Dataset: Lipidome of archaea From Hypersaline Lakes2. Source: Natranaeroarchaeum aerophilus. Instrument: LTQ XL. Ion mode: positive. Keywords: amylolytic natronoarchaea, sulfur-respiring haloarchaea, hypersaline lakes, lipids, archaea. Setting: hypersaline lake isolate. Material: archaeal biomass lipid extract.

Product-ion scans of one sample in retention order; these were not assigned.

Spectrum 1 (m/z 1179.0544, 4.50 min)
m/z,intensidad
1121.3359,512
986.3860,328
870.9955,799
812.9216,796
754.8759,957
696.8304,870
639.3185,618
638.6527,603
580.7012,811
522.7009,741
465.0162,807
406.9175,792
349.1010,999
291.1603,732

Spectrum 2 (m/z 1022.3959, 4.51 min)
m/z,intensidad
1019.4702,32
1006.0791,486
1005.0294,999
755.0428,44
696.9399,40
638.9099,87
580.8337,66
522.9702,112
465.9774,26
464.9545,131
407.0204,124
348.9252,136
290.9586,154
233.0025,136

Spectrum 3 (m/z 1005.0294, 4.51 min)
m/z,intensidad
987.1516,200
947.0941,305
812.9212,202
754.9988,475
696.8806,425
657.1187,340
638.8772,588
580.9991,767
523.0475,711
464.8196,830
406.9727,999
349.0217,904
290.9475,677
233.1072,537

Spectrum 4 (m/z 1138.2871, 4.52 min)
m/z,intensidad
1136.5787,62
1135.3899,71
1122.1321,355
1121.0532,999
1118.6315,77
696.9995,64
638.9474,77
580.9479,96
522.9349,78
464.9443,111
406.9141,111
348.8399,124
290.9499,126
232.9833,92

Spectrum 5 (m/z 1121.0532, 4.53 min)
m/z,intensidad
1062.9272,372
870.8547,617
813.0298,391
755.2159,451
715.1760,224
696.9816,999
639.1030,646
580.9997,688
522.7791,615
464.8638,751
406.8978,851
348.9292,728
290.9959,773
233.0333,388

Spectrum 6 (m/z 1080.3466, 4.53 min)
m/z,intensidad
1064.0946,492
1063.0781,999
812.9228,51
755.0485,52
696.9196,71
638.9389,71
581.0173,112
522.9861,116
465.1604,88
417.1975,33
406.9841,133
348.9211,133
290.8923,147
233.1128,120

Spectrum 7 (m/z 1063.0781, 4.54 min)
m/z,intensidad
1005.0608,208
870.7661,346
812.8995,198
773.1021,280
697.0610,443
657.2415,278
638.9249,557
580.8741,674
523.1570,477
465.0220,755
406.9526,717
348.9111,999
290.8325,584
232.9901,531

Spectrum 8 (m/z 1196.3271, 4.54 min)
m/z,intensidad
1180.0586,448
1178.9937,999
928.8977,49
871.0610,50
812.9313,53
754.8829,82
696.8889,85
638.8716,90
580.8891,94
522.8990,106
464.9048,110
406.9087,132
348.9519,123
290.9993,144

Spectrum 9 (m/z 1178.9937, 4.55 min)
m/z,intensidad
1121.1982,570
929.0959,751
870.9759,393
830.5574,240
812.9838,310
754.8708,874
696.9740,421
640.0934,231
638.9457,457
522.9941,229
465.1284,335
406.9204,999
348.8624,648
291.0984,586

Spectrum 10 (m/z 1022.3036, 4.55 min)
m/z,intensidad
1019.4068,40
1006.1446,530
1005.0453,999
754.8880,36
697.0662,49
638.9949,82
580.8187,79
522.9824,97
464.9395,128
406.8828,133
348.9938,133
346.9747,35
290.8433,152
232.9512,138

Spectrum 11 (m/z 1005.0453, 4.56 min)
m/z,intensidad
946.8862,220
813.2451,268
754.9122,372
715.1673,271
696.9729,439
638.9608,565
580.8892,654
523.0097,662
483.0969,221
464.9363,999
406.9276,592
348.9584,849
290.9832,857
233.0167,642

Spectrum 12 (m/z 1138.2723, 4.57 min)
m/z,intensidad
1122.1440,356
1121.1512,999
1120.5325,86
812.8345,66
754.9349,70
696.8446,84
638.8955,98
580.9107,93
522.9386,100
464.9655,124
406.8794,142
348.8160,132
290.8992,167
232.9912,91
